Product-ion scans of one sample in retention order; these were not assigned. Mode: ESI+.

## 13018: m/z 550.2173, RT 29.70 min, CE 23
(496.582,97%); (444.124,84%); (439.022,77%); (407.400,79%); (265.085,92%); (222.789,100%); (187.914,74%); (180.831,76%)

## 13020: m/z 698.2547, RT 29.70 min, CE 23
(369.124,100%); (296.335,50%); (281.053,52%); (228.969,69%); (207.862,60%); (192.820,47%); (167.056,65%); (100.955,56%)

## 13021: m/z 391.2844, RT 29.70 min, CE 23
(357.091,45%); (247.868,43%); (228.967,100%); (141.048,40%); (139.829,42%); (131.835,43%); (129.892,37%)

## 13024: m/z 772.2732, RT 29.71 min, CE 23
(557.991,16%); (422.297,15%); (419.507,15%); (397.828,16%); (369.122,15%); (203.084,20%); (202.078,100%); (118.854,17%); (84.866,16%)

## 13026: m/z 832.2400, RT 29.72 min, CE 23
(624.070,13%); (503.107,10%); (429.089,19%); (415.036,22%); (355.070,100%); (307.763,10%); (299.062,28%); (281.051,23%); (239.095,25%); (228.962,16%); (225.044,11%); (221.084,23%); (203.082,10%); (202.078,60%); (195.802,9%); (126.938,10%); (107.967,17%); (97.980,10%)

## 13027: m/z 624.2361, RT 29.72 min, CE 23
(621.053,15%); (566.577,13%); (362.112,13%); (348.908,14%); (301.089,15%); (205.781,14%); (203.084,12%); (202.078,100%); (86.998,14%)

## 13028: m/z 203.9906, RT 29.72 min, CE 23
(203.990,100%); (191.827,17%); (158.190,19%); (147.093,16%)

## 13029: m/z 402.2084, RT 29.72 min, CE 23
(378.904,24%); (283.688,23%); (228.967,24%); (202.077,100%); (170.981,23%); (95.035,27%); (62.886,24%)

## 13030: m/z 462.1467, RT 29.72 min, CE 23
(202.077,100%); (165.184,23%); (139.890,22%); (104.849,22%); (67.950,20%)

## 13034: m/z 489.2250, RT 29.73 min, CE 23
(489.225,100%); (400.985,5%); (397.910,5%); (274.126,4%); (228.967,20%); (202.078,23%); (191.197,5%); (121.049,5%); (117.885,4%)

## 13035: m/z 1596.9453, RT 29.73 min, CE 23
(1294.409,22%); (1265.707,24%); (638.614,21%); (329.598,21%); (314.366,19%); (231.911,20%); (209.817,22%); (203.082,23%); (202.078,100%); (198.805,20%); (187.758,24%); (185.545,19%); (161.035,22%)

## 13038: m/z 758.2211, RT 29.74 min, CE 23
(503.107,56%); (429.089,56%); (425.003,5%); (415.037,40%); (359.029,37%); (355.070,51%); (341.019,7%); (307.367,5%); (299.082,6%); (299.062,100%); (295.103,14%); (281.051,47%); (239.096,15%); (225.044,8%); (221.085,11%); (202.078,28%); (167.055,5%); (149.045,11%)

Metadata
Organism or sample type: Homo sapiens
Instrument: Thermo Orbitrap Exploris 240
Study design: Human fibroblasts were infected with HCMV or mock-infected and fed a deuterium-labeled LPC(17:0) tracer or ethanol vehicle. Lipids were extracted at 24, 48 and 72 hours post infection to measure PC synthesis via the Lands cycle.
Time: 72 hours post infection
Strain: HFF-hTERT fibroblasts
Treatment: HCMV infection (TB40/E-GFP)
Material: cultured fibroblast cells
Study: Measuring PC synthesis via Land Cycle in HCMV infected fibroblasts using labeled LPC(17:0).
